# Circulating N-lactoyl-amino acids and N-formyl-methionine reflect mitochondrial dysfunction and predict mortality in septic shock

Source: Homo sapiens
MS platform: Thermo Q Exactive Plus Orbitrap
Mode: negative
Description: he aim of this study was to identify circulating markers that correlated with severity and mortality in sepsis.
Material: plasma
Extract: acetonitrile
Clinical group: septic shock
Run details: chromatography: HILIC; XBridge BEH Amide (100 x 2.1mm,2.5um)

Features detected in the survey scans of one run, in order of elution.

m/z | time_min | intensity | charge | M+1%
135.971 | 1.96 | 5.0e4 | - | -
194.906 | 1.96 | 4.1e4 | - | -
167.071 | 1.96 | 3.6e4 | - | -
142.051 | 1.96 | 3.5e4 | - | -
299.611 | 1.96 | 3.3e4 | - | -
102.010 | 1.96 | 3.1e4 | - | -
371.171 | 1.96 | 2.8e4 | - | -
188.072 | 1.98 | 5.0e5 | - | -
94.981 | 1.98 | 4.8e5 | - | -
195.811 | 1.98 | 9.5e4 | - | -
127.076 | 1.98 | 8.6e4 | - | -
155.033 | 1.98 | 7.8e4 | - | -
135.895 | 1.98 | 7.5e4 | - | -
293.107 | 1.98 | 7.1e4 | - | -
250.109 | 1.98 | 6.6e4 | - | -
253.069 | 1.98 | 5.5e4 | - | -
257.820 | 1.98 | 5.5e4 | - | -
96.970 | 1.98 | 5.5e4 | - | -
298.075 | 1.98 | 5.1e4 | - | -
448.210 | 1.98 | 4.5e4 | - | -
136.991 | 1.98 | 3.9e4 | - | -
169.834 | 1.98 | 3.8e4 | - | -
306.996 | 1.98 | 3.6e4 | - | -
132.900 | 1.98 | 3.4e4 | - | -
120.038 | 1.98 | 3.1e4 | - | -
667.903 | 1.98 | 2.9e4 | 2 | 118
179.035 | 2.00 | 4.1e5 | 1 | 12
242.176 | 2.00 | 3.8e5 | 1 | 14
78.919 | 2.00 | 3.0e5 | - | -
239.093 | 2.00 | 1.6e5 | - | -
520.272 | 2.00 | 1.1e5 | - | -
227.129 | 2.00 | 9.9e4 | - | -
580.292 | 2.00 | 8.9e4 | - | -
158.952 | 2.00 | 8.8e4 | - | -
183.066 | 2.00 | 8.4e4 | - | -
160.040 | 2.00 | 7.7e4 | - | -
221.067 | 2.00 | 7.2e4 | - | -
598.215 | 2.00 | 7.1e4 | - | -
255.822 | 2.00 | 6.7e4 | - | -
451.165 | 2.00 | 6.6e4 | - | -
225.113 | 2.00 | 6.0e4 | - | -
200.129 | 2.00 | 5.6e4 | - | -
271.094 | 2.00 | 5.2e4 | - | -
187.098 | 2.00 | 5.0e4 | - | -
163.051 | 2.00 | 5.0e4 | - | -
468.199 | 2.00 | 4.6e4 | - | -
463.307 | 2.00 | 4.5e4 | - | -
156.001 | 2.00 | 4.4e4 | - | -
203.129 | 2.00 | 4.1e4 | - | -
255.160 | 2.00 | 3.8e4 | - | -
126.020 | 2.00 | 3.7e4 | - | -
558.328 | 2.00 | 3.6e4 | - | -
176.984 | 2.00 | 3.5e4 | - | -
157.050 | 2.00 | 3.3e4 | - | -
147.045 | 2.02 | 1.8e5 | - | -
410.987 | 2.02 | 1.4e5 | - | -
125.036 | 2.02 | 1.1e5 | - | -
119.050 | 2.02 | 1.1e5 | - | -
311.223 | 2.02 | 8.2e4 | - | -
132.997 | 2.02 | 6.6e4 | - | -
391.286 | 2.02 | 5.1e4 | - | -
214.054 | 2.02 | 4.9e4 | - | -
257.176 | 2.02 | 3.4e4 | - | -
117.056 | 2.02 | 3.4e4 | - | -
447.206 | 2.04 | 1.6e5 | - | -
412.985 | 2.04 | 1.2e5 | - | -
285.708 | 2.04 | 5.6e4 | - | -
389.270 | 2.04 | 4.6e4 | - | -
287.705 | 2.04 | 4.0e4 | - | -
171.114 | 2.04 | 4.0e4 | - | -
351.020 | 2.04 | 3.9e4 | - | -
221.585 | 2.04 | 3.8e4 | - | -
145.041 | 2.04 | 3.4e4 | - | -
263.150 | 2.04 | 3.2e4 | - | -
178.062 | 2.04 | 2.9e4 | - | -
303.681 | 2.06 | 1.1e5 | - | -
92.026 | 2.06 | 8.3e4 | - | -
210.104 | 2.06 | 7.7e4 | - | -
394.033 | 2.06 | 6.8e4 | - | -
345.719 | 2.06 | 5.6e4 | - | -
375.605 | 2.08 | 2.2e5 | - | -
377.603 | 2.08 | 1.5e5 | - | -
331.655 | 2.08 | 1.0e5 | - | -
169.850 | 2.08 | 9.8e4 | - | -
329.657 | 2.08 | 9.0e4 | - | -
602.196 | 2.08 | 8.2e4 | - | -
396.031 | 2.08 | 7.3e4 | - | -
600.199 | 2.08 | 6.8e4 | - | -
189.004 | 2.08 | 5.6e4 | - | -
379.601 | 2.08 | 4.2e4 | - | -
441.250 | 2.08 | 4.1e4 | - | -
288.781 | 2.08 | 3.7e4 | - | -
176.905 | 2.08 | 3.5e4 | - | -
182.840 | 2.08 | 3.4e4 | - | -
218.946 | 2.08 | 3.3e4 | - | -
547.295 | 2.08 | 3.1e4 | - | -
127.040 | 2.10 | 2.5e5 | - | -
294.689 | 2.10 | 1.7e5 | - | -
373.607 | 2.10 | 1.6e5 | - | -
298.685 | 2.10 | 1.2e5 | 1 | 34
